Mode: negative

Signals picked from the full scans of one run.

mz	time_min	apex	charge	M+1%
1091.855	17.73	1.4e2	1	75
1161.877	17.73	7.3e1	-	-
1127.863	17.73	7.2e1	-	-
719.478	17.74	1.8e2	1	50
1147.874	17.74	1.5e2	-	-
1000.822	17.74	8.1e1	-	-
1064.809	17.74	7.5e1	-	-
1033.771	17.74	7.1e1	-	-
697.490	17.75	2.3e3	1	52
797.420	17.75	1.9e2	1	63
613.435	17.78	2.2e2	1	49
999.822	17.78	1.2e2	-	-
1033.785	17.78	6.7e1	-	-
901.683	17.78	1.2e2	-	-
1063.806	17.78	7.8e1	-	-
451.343	17.79	1.9e2	-	-
1148.878	17.79	1.1e2	-	-
738.585	17.81	2.6e2	-	-
808.583	17.81	1.6e2	-	-
190.932	17.82	8.1e2	-	-
815.510	17.82	5.4e2	-	-
578.722	17.82	2.8e2	-	-
615.705	17.82	2.4e2	-	-
707.477	17.82	2.1e2	-	-
763.602	17.82	1.8e2	-	-
804.582	17.82	1.7e2	-	-
687.646	17.82	1.5e2	-	-
817.545	17.82	1.5e2	1	62
387.797	17.82	1.4e2	-	-
158.937	17.82	1.3e2	-	-
531.722	17.82	1.2e2	-	-
649.664	17.82	1.2e2	-	-
663.646	17.82	1.2e2	-	-
146.941	17.83	3.9e2	-	-
102.950	17.83	3.4e2	-	-
611.714	17.83	2.7e2	-	-
812.568	17.83	1.4e2	-	-
462.796	17.83	8.7e1	-	-
952.469	17.83	8.1e1	-	-
756.588	17.83	8.0e1	-	-
813.551	17.83	6.8e1	-	-
420.794	17.83	2.2e2	-	-
582.719	17.83	1.6e2	-	-
683.647	17.83	1.5e2	-	-
761.600	17.83	1.1e2	-	-
263.871	17.84	2.1e2	-	-
218.875	17.84	1.7e2	-	-
347.803	17.84	1.2e2	-	-
845.566	17.84	1.1e2	-	-
759.602	17.84	9.8e1	-	-
424.793	17.84	9.5e1	-	-
376.804	17.84	7.7e1	-	-
570.718	17.85	1.8e2	-	-
173.876	17.85	1.7e2	-	-
217.866	17.85	1.5e2	-	-
136.913	17.87	9.5e1	-	-
164.842	17.89	2.3e2	-	-
125.877	17.89	2.0e2	-	-
127.875	17.89	1.5e2	-	-
126.886	17.89	1.4e2	-	-
178.841	17.89	1.1e2	-	-
128.882	17.89	9.2e1	-	-
157.867	17.89	6.9e1	-	-
141.872	17.89	1.4e2	-	-
143.869	17.89	1.0e2	-	-
170.879	17.90	8.3e1	-	-
103.923	17.90	8.1e1	-	-
122.898	17.90	7.1e1	-	-
297.829	17.91	7.5e1	-	-
116.930	17.92	8.4e1	-	-
262.863	17.94	1.5e2	-	-
658.647	17.94	7.4e1	-	-
146.942	17.95	2.0e2	-	-
352.856	17.95	1.0e2	1	28
611.698	17.95	7.6e1	-	-
102.952	17.96	2.4e2	-	-
469.786	17.96	1.1e2	-	-
541.714	17.96	9.9e1	-	-
453.790	17.97	1.3e2	-	-
218.874	17.97	1.2e2	1	23
615.711	17.97	8.8e1	-	-
654.647	17.97	7.7e1	-	-
334.796	17.98	8.4e1	-	-
716.632	17.99	1.0e2	-	-
671.646	17.99	7.5e1	-	-
307.862	18.00	2.0e2	1	12
262.867	18.00	1.3e2	-	-
525.723	18.00	6.8e1	-	-
190.933	18.00	2.6e2	-	-
570.717	18.00	1.6e2	-	-
217.868	18.00	1.3e2	-	-
174.884	18.00	9.2e1	-	-
525.717	18.00	8.6e1	-	-
716.645	18.02	9.6e1	-	-
336.866	18.02	7.9e1	-	-
334.800	18.02	7.4e1	-	-
364.805	18.03	8.2e1	-	-
174.882	18.09	7.4e1	-	-
262.867	18.11	1.0e2	-	-
